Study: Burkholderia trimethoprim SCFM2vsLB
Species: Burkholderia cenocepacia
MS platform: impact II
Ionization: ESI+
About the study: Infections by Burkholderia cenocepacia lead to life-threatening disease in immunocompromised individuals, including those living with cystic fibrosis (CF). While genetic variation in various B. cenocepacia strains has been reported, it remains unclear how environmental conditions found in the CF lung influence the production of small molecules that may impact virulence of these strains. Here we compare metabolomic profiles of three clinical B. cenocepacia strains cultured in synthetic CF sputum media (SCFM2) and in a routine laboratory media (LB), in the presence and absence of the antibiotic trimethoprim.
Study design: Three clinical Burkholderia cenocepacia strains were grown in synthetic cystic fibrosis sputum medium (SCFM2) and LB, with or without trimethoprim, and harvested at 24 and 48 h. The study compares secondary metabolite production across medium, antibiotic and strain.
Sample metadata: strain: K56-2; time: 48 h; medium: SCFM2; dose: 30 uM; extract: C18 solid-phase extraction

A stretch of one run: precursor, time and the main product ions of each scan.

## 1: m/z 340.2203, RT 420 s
<mass>267.1680 223.1545 255.1443 340.2209 108.0421 310.2235 265.1525 221.1378 179.1277 164.1042 253.1298 137.0817</mass>
<abundance>100 57 54 42 33 33 27 17 17 13 12 4</abundance>

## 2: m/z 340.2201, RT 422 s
<mass>267.1684 223.1544 255.1444 340.2208 310.2226 95.0341 179.1283 265.1526 122.0578 221.1381 164.1048 194.1149 136.0730</mass>
<abundance>100 70 54 48 33 26 18 14 11 9 8 7 5</abundance>

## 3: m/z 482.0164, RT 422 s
<mass>283.9255 339.9764 482.0161 245.0748</mass>
<abundance>100 19 17 16</abundance>

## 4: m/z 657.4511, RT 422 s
<mass>340.2204 267.1682 223.1553 255.1448 338.2061 179.1287 95.0340</mass>
<abundance>100 44 26 24 21 16 5</abundance>

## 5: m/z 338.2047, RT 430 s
<mass>265.1524 221.1385 253.1289 164.1044 338.2050 108.0421 308.2075 178.1210 122.0576 255.1437</mass>
<abundance>100 56 34 34 22 22 20 9 8 8</abundance>

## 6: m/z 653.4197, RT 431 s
<mass>338.2047 265.1524 221.1386 253.1286 164.1045 308.2077</mass>
<abundance>100 58 37 26 19 11</abundance>

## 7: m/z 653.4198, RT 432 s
<mass>338.2050 265.1524 221.1390 253.1281 164.1044</mass>
<abundance>100 57 37 24 17</abundance>

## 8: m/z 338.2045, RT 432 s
<mass>265.1527 221.1387 253.1292 164.1048 338.2054 308.2081 108.0420 178.1207 122.0580 151.0969</mass>
<abundance>100 55 36 36 23 19 17 9 7 6</abundance>

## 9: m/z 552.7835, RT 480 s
<mass>552.7840 159.0918 130.0647 256.1448 284.1400 115.0866 84.0445 261.1191 544.2715 170.0595 375.2393 244.0932 447.1989 217.1333 228.1708 358.2119 210.1610 183.1497</mass>
<abundance>100 58 30 27 22 21 14 12 11 11 10 9 8 8 7 6 5 5</abundance>

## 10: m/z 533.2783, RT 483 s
<mass>533.2807 120.0808 147.0769 130.0505 284.1391 256.1448 84.0442 524.7658 375.2394 261.1200 217.1342 408.1894 244.0944 101.0710 183.1498 210.1608 472.2932 233.1646</mass>
<abundance>100 73 41 34 32 25 22 20 20 17 16 13 11 10 9 7 6 6</abundance>

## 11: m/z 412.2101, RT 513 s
<mass>120.0809 280.1288 133.0607 256.1453 159.0916 86.0962 261.1601 284.1398 125.0708</mass>
<abundance>100 38 30 27 21 15 11 11 9</abundance>

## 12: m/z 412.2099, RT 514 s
<mass>120.0809 280.1293 133.0611 256.1444 159.0919 70.0648 233.1654 284.1396 261.1596 130.0656 358.2137</mass>
<abundance>100 45 33 28 18 16 13 11 10 10 5</abundance>
